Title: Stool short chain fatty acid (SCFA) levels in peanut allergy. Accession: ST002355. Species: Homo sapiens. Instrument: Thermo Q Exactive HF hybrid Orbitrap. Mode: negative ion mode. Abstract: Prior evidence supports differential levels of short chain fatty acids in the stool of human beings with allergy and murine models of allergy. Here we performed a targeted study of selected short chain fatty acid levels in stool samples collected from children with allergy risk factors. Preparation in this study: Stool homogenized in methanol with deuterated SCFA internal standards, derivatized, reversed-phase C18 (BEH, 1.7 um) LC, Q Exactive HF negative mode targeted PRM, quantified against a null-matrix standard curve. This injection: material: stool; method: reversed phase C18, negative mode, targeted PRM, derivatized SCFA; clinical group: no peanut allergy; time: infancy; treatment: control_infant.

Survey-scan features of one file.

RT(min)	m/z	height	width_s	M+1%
4.02	178.978	1.2e6	1	-
4.02	225.107	4.1e5	3	10
4.02	233.155	3.4e5	3	17
4.02	197.076	2.2e5	3	8
4.02	213.104	1.8e5	3	-
4.02	245.161	1.4e5	3	11
4.02	239.123	1.1e5	3	-
4.02	194.057	1.1e5	4	10
4.02	222.089	7.0e4	3	-
4.02	162.019	2.7e5	2	-
4.06	173.926	3.6e5	3	-
4.06	261.851	2.0e5	3	-
4.06	179.936	1.7e5	17	-
4.06	246.887	9.0e4	3	-
4.06	377.845	9.0e4	9	-
4.06	257.857	8.6e4	4	-
4.06	199.899	6.7e4	9	-
4.06	358.842	5.4e4	4	-
4.06	406.847	4.9e4	4	-
4.06	350.859	4.6e4	15	-
4.06	311.834	3.7e4	3	-
4.06	379.840	3.4e4	8	-
4.06	207.931	2.6e6	30	4
4.06	192.929	1.1e6	10	4
4.06	225.897	3.7e5	39	-
4.06	352.854	3.5e5	20	4
4.06	184.916	2.8e5	3	-
4.06	197.902	2.4e5	12	-
4.06	309.857	1.8e5	7	-
4.06	227.895	1.2e5	34	-
4.06	189.921	8.3e4	3	-
4.06	329.839	8.3e4	3	17
4.06	324.859	8.2e4	10	-
4.06	163.897	8.1e4	3	-
4.06	311.852	8.0e4	5	-
4.06	187.942	7.2e4	8	-
4.06	196.922	6.9e4	11	-
4.06	237.930	6.7e4	92	-
4.06	235.944	6.1e4	71	-
4.06	253.955	6.0e4	66	-
4.06	218.854	5.9e4	3	-
4.06	390.875	5.8e4	12	-
4.06	323.873	5.7e4	4	-
4.06	271.922	5.3e4	53	-
4.06	224.921	4.7e4	17	-
4.06	342.856	4.5e4	4	-
4.06	424.819	4.4e4	24	-
4.06	174.926	4.4e4	3	-
4.06	314.875	3.7e4	3	-
4.06	264.860	3.7e4	3	-
4.06	186.934	3.7e4	5	-
4.06	332.848	3.4e4	3	-
4.07	355.863	7.3e4	6	-
4.07	208.932	6.2e4	26	-
4.07	324.883	4.2e4	13	-
4.07	250.888	3.5e4	14	-
4.08	260.917	4.6e5	13	5
4.08	203.937	2.5e5	9	3
4.08	322.887	1.1e5	13	-
4.08	221.903	4.7e4	11	-
4.08	271.925	3.5e4	8	-
4.08	281.951	2.8e5	170	-
4.08	328.904	1.8e5	15	-
4.08	209.927	1.7e5	87	-
4.08	416.848	6.9e4	10	-
4.08	320.865	5.3e4	9	-
4.08	340.860	4.5e4	4	-
4.08	333.895	3.9e4	8	-
4.09	215.868	3.2e5	16	4
4.09	299.920	2.6e5	10	-
4.09	187.873	7.7e4	12	-
4.09	275.880	5.8e4	52	-
4.09	396.892	5.4e4	17	-
4.09	339.913	5.1e4	9	-
4.09	189.871	4.9e4	10	-
4.09	445.832	4.7e4	9	-
4.09	334.881	4.5e4	8	-
4.09	182.900	4.3e4	10	-
4.09	348.860	7.0e4	11	-
4.09	301.919	4.3e4	67	-
4.09	209.919	3.7e4	10	-
4.10	420.842	1.3e5	36	-
4.10	335.892	5.0e4	68	-
4.10	219.863	4.0e4	13	-
4.10	366.870	3.9e4	10	-
4.11	275.919	3.0e5	53	5
4.11	330.900	6.7e4	16	-
4.11	367.907	3.8e4	11	-
4.11	232.004	1.5e5	5	-
4.11	392.847	4.3e4	16	-
4.11	265.851	3.7e4	21	-
4.12	239.903	1.3e5	67	-
4.12	247.924	8.5e4	27	-
4.12	365.884	1.2e5	100	-
4.12	241.883	6.9e4	55	-
4.12	356.831	5.6e4	25	-
4.12	181.932	4.3e4	27	-
4.12	325.902	3.8e4	27	-
4.12	331.933	5.3e4	101	-
4.13	252.917	6.2e4	86	-
4.13	488.830	5.5e4	21	26
4.13	343.907	7.9e4	30	-
4.15	375.879	3.9e4	40	-
4.15	265.890	3.5e4	64	-
4.15	345.902	3.4e4	66	-
4.16	353.897	1.5e5	68	-
4.16	209.834	4.4e4	29	-
4.16	207.837	1.2e5	35	-
4.16	205.840	1.2e5	37	-
4.16	257.914	9.7e4	42	-
4.16	359.872	5.4e4	40	-
4.17	291.884	5.7e4	34	-
4.17	215.010	5.1e4	2	-
4.18	297.901	4.8e4	67	-
4.18	337.890	3.4e4	34	-
4.19	303.914	5.5e5	99	-
4.19	164.947	1.4e5	69	-
4.19	172.937	5.0e4	154	-
4.20	349.938	6.7e4	68	-
4.20	427.859	4.0e4	66	-
4.26	266.924	4.8e4	66	-
4.27	421.884	6.1e4	68	-
4.29	215.010	4.1e4	2	-
4.35	179.936	9.9e4	4	-
4.37	233.947	5.0e4	49	-
4.40	179.936	8.4e4	46	-
4.41	218.982	5.4e4	93	-
4.41	186.929	4.0e4	149	-
4.42	224.999	4.1e4	62	-
4.44	312.084	1.1e5	14	16
4.47	433.872	5.3e4	67	-
4.47	364.127	3.9e4	4	-
4.48	154.995	4.4e4	63	-
4.48	215.010	4.3e4	2	-
4.50	180.923	2.1e5	60	-
4.50	182.921	8.3e4	58	-
4.53	157.011	1.5e5	165	-
4.54	361.873	3.7e4	64	-
4.61	215.010	5.0e4	1	-
4.70	254.079	9.4e4	4	12
4.74	210.052	1.6e5	4	9
4.82	224.068	1.4e5	5	11
4.84	205.936	8.1e4	27	-
4.85	215.010	4.8e4	2	-
4.90	238.932	7.8e4	64	-
4.94	337.116	6.5e4	3	17
4.98	215.010	3.9e4	2	-
5.03	197.963	6.9e4	66	-
5.05	191.946	9.4e4	84	-
5.10	215.010	4.0e4	3	-
5.17	408.002	4.1e5	4	10
5.17	393.037	3.9e5	4	14
5.17	475.989	1.9e5	4	-
5.17	461.025	1.8e5	4	18
5.17	467.042	1.4e5	4	15
5.17	361.047	1.1e5	4	15
5.17	347.112	6.9e4	3	-
5.17	205.936	6.1e4	2	-
5.17	363.004	5.5e4	4	-
5.17	430.992	5.1e4	4	15
5.17	396.954	4.6e4	4	-
5.17	365.004	4.4e4	4	17
5.17	457.985	3.6e4	4	-
5.18	263.079	2.3e7	4	12
5.18	331.067	2.3e6	4	14
5.18	326.075	7.6e5	4	12
5.18	377.072	7.0e5	3	13
5.18	399.054	5.5e5	4	15
5.18	299.056	4.6e5	4	13
5.18	348.057	9.8e4	4	13
5.18	389.026	7.2e4	4	-
5.18	164.928	5.2e4	11	-
5.18	383.029	3.7e4	4	23
5.18	367.043	3.5e4	3	-
5.18	416.045	3.5e4	4	-
5.19	264.076	2.9e5	4	12
5.19	321.038	2.0e5	4	12
5.19	362.976	4.9e4	6	-
5.19	238.932	4.3e4	2	-
5.20	397.973	4.9e4	6	-
5.20	360.978	6.8e4	6	-
5.20	205.936	5.9e4	2	-
5.21	192.929	1.4e5	29	-
5.23	194.924	5.4e4	20	-
5.23	207.837	3.4e4	15	-
5.29	282.074	1.7e5	3	12
5.30	294.110	7.0e4	3	18
5.32	182.921	6.5e4	29	-
5.34	215.010	4.1e4	1	-
5.36	268.114	7.1e4	3	12
5.36	238.083	3.8e4	4	-
5.37	265.095	7.3e4	4	15
5.38	420.274	5.1e4	3	24
5.45	166.926	3.8e4	8	-
5.46	321.967	3.9e4	4	-
5.47	225.065	1.1e5	4	12
5.48	224.068	1.1e7	4	10
5.48	292.056	6.3e5	4	11
5.48	287.064	4.9e5	4	11
5.48	260.045	3.8e5	4	11
